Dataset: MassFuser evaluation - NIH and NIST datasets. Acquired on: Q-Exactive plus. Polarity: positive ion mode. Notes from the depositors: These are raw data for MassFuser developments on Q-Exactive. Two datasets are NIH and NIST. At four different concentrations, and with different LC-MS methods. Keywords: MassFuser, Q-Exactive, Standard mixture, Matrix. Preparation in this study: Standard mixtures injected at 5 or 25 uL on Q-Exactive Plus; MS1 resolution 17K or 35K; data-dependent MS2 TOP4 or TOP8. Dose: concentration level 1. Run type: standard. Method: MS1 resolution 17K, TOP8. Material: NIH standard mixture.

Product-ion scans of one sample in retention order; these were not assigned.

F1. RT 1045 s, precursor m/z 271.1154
strong (>30%): 271.115
medium (5-30%): 71.086 135.003 191.996 199.900 230.139
weak (<5%): 57.070 83.035 119.109 148.088

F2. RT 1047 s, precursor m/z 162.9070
strong (>30%): 84.960 105.033 121.016 139.027
medium (5-30%): 113.964

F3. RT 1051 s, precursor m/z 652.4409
strong (>30%): 294.167 464.299 652.439
medium (5-30%): 90.976 169.011 233.168 312.153 381.261 427.289 465.302

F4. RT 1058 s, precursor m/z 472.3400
strong (>30%): 257.175 298.177 326.209
medium (5-30%): 120.081 160.074 174.089 180.102 214.120 312.194 400.281

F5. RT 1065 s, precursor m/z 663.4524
strong (>30%): 327.077 383.141 439.203 495.266 551.328
medium (5-30%): 57.070 383.186 496.270 607.391
weak (<5%): 440.207

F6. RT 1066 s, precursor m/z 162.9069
strong (>30%): 84.960 105.034 121.016 122.072 139.027
medium (5-30%): 63.076

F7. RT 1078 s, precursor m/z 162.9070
strong (>30%): 84.960 90.977 105.034 121.016 139.027
medium (5-30%): 122.072

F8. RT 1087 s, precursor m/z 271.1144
strong (>30%): 271.115
medium (5-30%): 225.110
weak (<5%): 57.070 82.945 148.085 152.880 196.053

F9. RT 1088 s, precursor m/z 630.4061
strong (>30%): 377.266
medium (5-30%): 359.257 378.268 577.348 595.361 630.405

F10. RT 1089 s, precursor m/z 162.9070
strong (>30%): 84.960 90.977 105.034 121.017 139.027
medium (5-30%): 78.027 122.072

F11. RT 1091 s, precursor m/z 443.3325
strong (>30%): 443.333
medium (5-30%): 90.977 158.964
weak (<5%): 54.036 59.050 64.978 78.095

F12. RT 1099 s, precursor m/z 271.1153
strong (>30%): 271.115
medium (5-30%): 135.003
weak (<5%): 65.947 123.988 124.087 126.983 131.934 135.869 151.145 241.959

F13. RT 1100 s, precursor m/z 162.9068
strong (>30%): 105.034 121.016 139.027
medium (5-30%): 84.960 86.102 90.977 122.072 147.080 150.817

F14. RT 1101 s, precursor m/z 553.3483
strong (>30%): 273.110 553.349
medium (5-30%): 52.936 64.978 77.067 190.016

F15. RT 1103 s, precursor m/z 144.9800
strong (>30%): 121.966
medium (5-30%): 62.929 85.040 103.956

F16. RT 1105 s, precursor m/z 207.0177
strong (>30%): 84.960 115.964 133.975 165.114
medium (5-30%): 102.970 124.087 143.997 148.087 166.098 184.002

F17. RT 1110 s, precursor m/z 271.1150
strong (>30%): 271.115
medium (5-30%): 148.088 230.141
weak (<5%): 57.070 82.873 138.924 160.980 162.135 210.121

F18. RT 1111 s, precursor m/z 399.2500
strong (>30%): 57.070 83.086 101.096 184.074 199.073 299.161
medium (5-30%): 55.055 71.086 143.011 264.269

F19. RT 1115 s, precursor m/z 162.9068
strong (>30%): 90.977 105.034 121.016 139.027
medium (5-30%): 95.060 122.072

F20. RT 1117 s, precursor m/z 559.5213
strong (>30%): 559.518
medium (5-30%): 64.978 81.070 82.945 90.977 385.440 390.405
weak (<5%): 57.070

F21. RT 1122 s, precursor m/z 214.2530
strong (>30%): 214.253
weak (<5%): 50.946

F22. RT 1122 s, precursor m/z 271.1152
strong (>30%): 271.115
medium (5-30%): 135.003 230.140
weak (<5%): 99.982 124.086 205.814

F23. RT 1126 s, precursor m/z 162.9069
strong (>30%): 90.976 105.034 121.016 139.027
medium (5-30%): 61.092 91.924 122.071 140.083

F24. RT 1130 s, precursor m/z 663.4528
strong (>30%): 57.070 327.078 383.142 439.203 495.265 551.328
medium (5-30%): 59.050 299.966 496.271 607.391

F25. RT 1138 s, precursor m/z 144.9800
strong (>30%): 121.966
medium (5-30%): 62.929 85.040 103.956

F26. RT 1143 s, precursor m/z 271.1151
strong (>30%): 271.115
medium (5-30%): 124.087 135.003
weak (<5%): 50.928 101.051 125.946 154.997 230.141 231.125 252.260

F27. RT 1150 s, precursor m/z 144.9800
strong (>30%): 121.966
medium (5-30%): 62.929 103.956
weak (<5%): 85.040

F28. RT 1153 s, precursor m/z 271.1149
strong (>30%): 271.115
medium (5-30%): 135.003
weak (<5%): 89.859 116.835 124.087 225.111 254.139

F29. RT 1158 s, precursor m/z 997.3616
strong (>30%): 327.122
medium (5-30%): 279.066 297.076 328.125

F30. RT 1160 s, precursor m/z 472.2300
strong (>30%): 59.061 385.203 413.198 431.209
medium (5-30%): 64.978 91.925 167.036 171.031 181.052 414.201

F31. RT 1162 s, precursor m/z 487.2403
strong (>30%): 419.253 441.235
medium (5-30%): 90.977 420.257 442.239

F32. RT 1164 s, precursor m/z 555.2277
strong (>30%): 419.252 441.235
medium (5-30%): 89.060 133.086 442.240 509.220
weak (<5%): 255.231 420.257

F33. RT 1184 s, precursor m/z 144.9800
strong (>30%): 121.966
medium (5-30%): 62.929 103.956
weak (<5%): 85.040 144.982

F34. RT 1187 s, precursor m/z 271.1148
strong (>30%): 271.115
medium (5-30%): 124.087 135.003 230.141
weak (<5%): 111.023 229.036 265.995

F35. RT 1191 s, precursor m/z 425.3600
strong (>30%): 425.360
medium (5-30%): 80.948 90.977 162.998
weak (<5%): 83.953 332.153 339.967 342.021 362.932 413.767

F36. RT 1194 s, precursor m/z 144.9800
strong (>30%): 121.966
medium (5-30%): 62.929 103.956

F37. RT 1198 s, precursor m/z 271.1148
strong (>30%): 271.115
medium (5-30%): 135.003
weak (<5%): 60.040 78.108 84.000 103.016 124.087 230.141

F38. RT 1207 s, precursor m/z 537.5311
strong (>30%): 281.294 282.278
medium (5-30%): 299.305
weak (<5%): 128.954

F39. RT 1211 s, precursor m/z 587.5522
strong (>30%): 344.295 587.549
medium (5-30%): 112.076 345.299
weak (<5%): 108.849 108.949 162.998 185.055 286.696

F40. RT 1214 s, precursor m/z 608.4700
strong (>30%): 64.978 200.952 366.277
medium (5-30%): 59.050 69.083 90.977 265.178 273.020 336.929 367.283

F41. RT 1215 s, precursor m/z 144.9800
strong (>30%): 121.966
medium (5-30%): 62.929 103.956
weak (<5%): 144.982

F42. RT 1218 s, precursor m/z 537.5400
strong (>30%): 281.294 282.278
medium (5-30%): 128.953 299.305

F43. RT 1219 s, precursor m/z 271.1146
strong (>30%): 271.115
medium (5-30%): 124.087 135.003 230.141
weak (<5%): 90.977 225.111 231.125

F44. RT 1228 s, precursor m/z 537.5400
strong (>30%): 281.294 282.279
medium (5-30%): 283.283 299.305
weak (<5%): 300.307

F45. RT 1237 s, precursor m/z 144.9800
strong (>30%): 121.966
medium (5-30%): 62.929 103.955
weak (<5%): 144.982

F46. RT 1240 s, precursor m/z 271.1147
strong (>30%): 271.115
medium (5-30%): 135.003
weak (<5%): 63.899 64.978 104.000 124.087 217.756 225.110

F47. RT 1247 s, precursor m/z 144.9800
strong (>30%): 121.966
medium (5-30%): 62.929 103.955
weak (<5%): 144.982

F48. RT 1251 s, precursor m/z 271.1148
strong (>30%): 271.115
medium (5-30%): 135.003 148.087 225.111 230.141
weak (<5%): 64.978 124.088 208.779

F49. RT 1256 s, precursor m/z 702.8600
strong (>30%): 90.977 158.964 226.952
weak (<5%): 227.201 294.938

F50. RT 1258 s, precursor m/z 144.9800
strong (>30%): 121.966
medium (5-30%): 62.929 103.956
weak (<5%): 144.982

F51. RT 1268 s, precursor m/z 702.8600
strong (>30%): 90.977 158.964 226.952
medium (5-30%): 362.928
weak (<5%): 261.128

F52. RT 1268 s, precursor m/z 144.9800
strong (>30%): 121.966
medium (5-30%): 62.929 103.956
weak (<5%): 144.982

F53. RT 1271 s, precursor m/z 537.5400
strong (>30%): 281.295 282.279
medium (5-30%): 283.283 299.306

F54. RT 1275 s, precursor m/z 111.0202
strong (>30%): 88.004 97.010
medium (5-30%): 70.065 89.002 98.007

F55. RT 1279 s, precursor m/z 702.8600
strong (>30%): 90.977 158.964 226.952
medium (5-30%): 362.927
weak (<5%): 294.939

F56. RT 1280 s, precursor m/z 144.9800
strong (>30%): 121.966
medium (5-30%): 62.929 103.956
weak (<5%): 144.982

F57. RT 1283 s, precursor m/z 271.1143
strong (>30%): 271.115
medium (5-30%): 135.003 230.141
weak (<5%): 148.086 200.044 248.804

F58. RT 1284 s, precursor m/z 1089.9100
strong (>30%): 313.180 559.517
medium (5-30%): 117.066 230.008 335.204 352.285 425.002 441.267 553.388 560.518

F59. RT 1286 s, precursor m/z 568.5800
strong (>30%): 90.977 281.294 282.278 299.305
medium (5-30%): 158.964 226.953 283.282 284.286 311.314 537.540

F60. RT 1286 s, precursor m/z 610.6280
strong (>30%): 281.296 282.278 310.309
medium (5-30%): 299.305 309.324 327.337 565.568
weak (<5%): 74.097 115.921 135.003

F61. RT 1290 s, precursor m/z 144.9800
strong (>30%): 121.966
medium (5-30%): 62.929 103.956
weak (<5%): 144.982

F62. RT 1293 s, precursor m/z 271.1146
strong (>30%): 135.003 271.115
medium (5-30%): 225.111 230.140
weak (<5%): 50.930 147.083 148.087 162.999

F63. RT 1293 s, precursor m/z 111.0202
strong (>30%): 70.065 88.004 97.010
medium (5-30%): 89.002 98.007
weak (<5%): 70.029

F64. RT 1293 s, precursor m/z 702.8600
strong (>30%): 90.977 158.964 226.951
medium (5-30%): 362.927
weak (<5%): 91.926

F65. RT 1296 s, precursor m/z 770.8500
strong (>30%): 90.977 158.965 226.951
medium (5-30%): 362.929

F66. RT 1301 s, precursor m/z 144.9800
strong (>30%): 121.966
medium (5-30%): 62.929 103.956
weak (<5%): 144.982

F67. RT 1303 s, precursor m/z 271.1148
strong (>30%): 135.003 271.115
weak (<5%): 129.990 136.926 162.817 162.998 221.858 231.124

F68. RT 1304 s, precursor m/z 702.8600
strong (>30%): 90.977 158.964 226.952
medium (5-30%): 362.926
weak (<5%): 227.200

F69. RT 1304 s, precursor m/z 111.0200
strong (>30%): 88.004 97.010
medium (5-30%): 70.065 89.002 98.007

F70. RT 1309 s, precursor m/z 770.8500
strong (>30%): 90.977 158.964 226.951
medium (5-30%): 362.924
weak (<5%): 124.973 430.914 445.261

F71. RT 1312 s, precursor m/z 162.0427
strong (>30%): 90.977 121.016 139.027 162.043
medium (5-30%): 93.894 122.084

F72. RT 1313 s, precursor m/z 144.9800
strong (>30%): 121.966
medium (5-30%): 62.929 103.956

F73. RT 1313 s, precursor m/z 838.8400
strong (>30%): 90.977 158.965 226.952
medium (5-30%): 107.895 111.938 265.320 362.930 511.761 775.520 792.967

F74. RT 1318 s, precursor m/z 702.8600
strong (>30%): 90.977 158.964 226.951
medium (5-30%): 294.939 362.927

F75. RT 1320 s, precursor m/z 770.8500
strong (>30%): 90.977 158.964 226.952
medium (5-30%): 237.086 362.927 376.817
weak (<5%): 344.249 463.769 557.482 715.704

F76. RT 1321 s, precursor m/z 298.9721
strong (>30%): 90.977 162.998

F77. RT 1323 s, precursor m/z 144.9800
strong (>30%): 121.966
medium (5-30%): 62.929 103.956
weak (<5%): 144.982

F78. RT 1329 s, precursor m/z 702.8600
strong (>30%): 90.977 158.964 226.952
medium (5-30%): 362.927
weak (<5%): 59.050

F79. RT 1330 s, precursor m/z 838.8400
strong (>30%): 90.976 158.964 226.952
medium (5-30%): 129.079 146.901 307.860 339.105 362.927 430.912 451.220

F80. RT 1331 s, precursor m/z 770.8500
strong (>30%): 90.977 158.964 226.952
medium (5-30%): 362.927
weak (<5%): 430.910

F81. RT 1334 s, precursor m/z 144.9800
strong (>30%): 121.966
medium (5-30%): 62.929 103.956
weak (<5%): 144.982

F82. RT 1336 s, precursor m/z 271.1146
strong (>30%): 135.003 271.115
medium (5-30%): 230.140
weak (<5%): 124.087 162.998 188.824

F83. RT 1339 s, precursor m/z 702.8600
strong (>30%): 90.977 158.964 226.951
medium (5-30%): 362.926

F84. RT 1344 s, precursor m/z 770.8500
strong (>30%): 90.977 158.964 226.952
medium (5-30%): 362.926

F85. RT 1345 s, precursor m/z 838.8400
strong (>30%): 90.977 158.964 226.952
medium (5-30%): 226.972 362.930
weak (<5%): 204.130 230.242 308.051

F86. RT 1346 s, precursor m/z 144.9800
strong (>30%): 121.966
medium (5-30%): 62.929 103.956
weak (<5%): 144.982

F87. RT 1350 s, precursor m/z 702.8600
strong (>30%): 90.977 158.964 226.952
medium (5-30%): 294.940 362.927

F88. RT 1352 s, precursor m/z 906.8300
strong (>30%): 90.977 158.964 226.951
medium (5-30%): 53.908 91.058 362.924 430.914 448.782 707.323 713.345

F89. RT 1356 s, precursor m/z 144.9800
strong (>30%): 121.966
medium (5-30%): 62.929 103.956
weak (<5%): 144.982

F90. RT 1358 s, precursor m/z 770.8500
strong (>30%): 90.977 158.964 226.952
medium (5-30%): 362.928

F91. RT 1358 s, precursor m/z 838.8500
strong (>30%): 90.977 158.964 226.952
medium (5-30%): 362.925 430.914
weak (<5%): 239.964 424.405

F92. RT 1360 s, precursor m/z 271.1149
strong (>30%): 271.115
medium (5-30%): 135.003 230.139
weak (<5%): 67.086 67.946 117.018 124.088 162.998

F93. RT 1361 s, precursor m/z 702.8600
strong (>30%): 90.977 158.964 226.952
medium (5-30%): 362.927

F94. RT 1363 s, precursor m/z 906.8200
strong (>30%): 90.977 158.964 226.952
medium (5-30%): 285.756 359.026 362.927 430.914 571.220 811.260
weak (<5%): 179.166

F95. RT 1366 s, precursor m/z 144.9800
strong (>30%): 121.966
medium (5-30%): 62.929 103.956

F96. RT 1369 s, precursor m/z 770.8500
strong (>30%): 90.977 158.964 226.952
medium (5-30%): 362.927 430.913

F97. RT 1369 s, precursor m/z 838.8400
strong (>30%): 90.977 158.964 226.952
medium (5-30%): 362.927 430.911
weak (<5%): 208.202 301.308 353.816 477.783

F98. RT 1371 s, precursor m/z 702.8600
strong (>30%): 90.977 158.964 226.952
medium (5-30%): 362.926

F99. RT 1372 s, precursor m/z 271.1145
strong (>30%): 135.003 271.115
medium (5-30%): 162.999
weak (<5%): 54.015 85.995 124.087 131.036 225.110 230.140

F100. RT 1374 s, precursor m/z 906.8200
strong (>30%): 158.964 226.952
medium (5-30%): 90.977 362.927 430.918 583.089 645.645 768.551 794.265
weak (<5%): 271.790

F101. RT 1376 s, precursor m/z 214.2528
strong (>30%): 214.253
medium (5-30%): 214.116
weak (<5%): 213.114 214.097

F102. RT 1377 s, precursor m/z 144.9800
strong (>30%): 121.966
medium (5-30%): 62.929 103.956

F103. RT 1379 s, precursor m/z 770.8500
strong (>30%): 90.977 158.964 226.952
medium (5-30%): 362.927

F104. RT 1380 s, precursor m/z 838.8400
strong (>30%): 90.977 158.964 226.952
medium (5-30%): 362.927 430.911
weak (<5%): 484.474 547.824 716.381
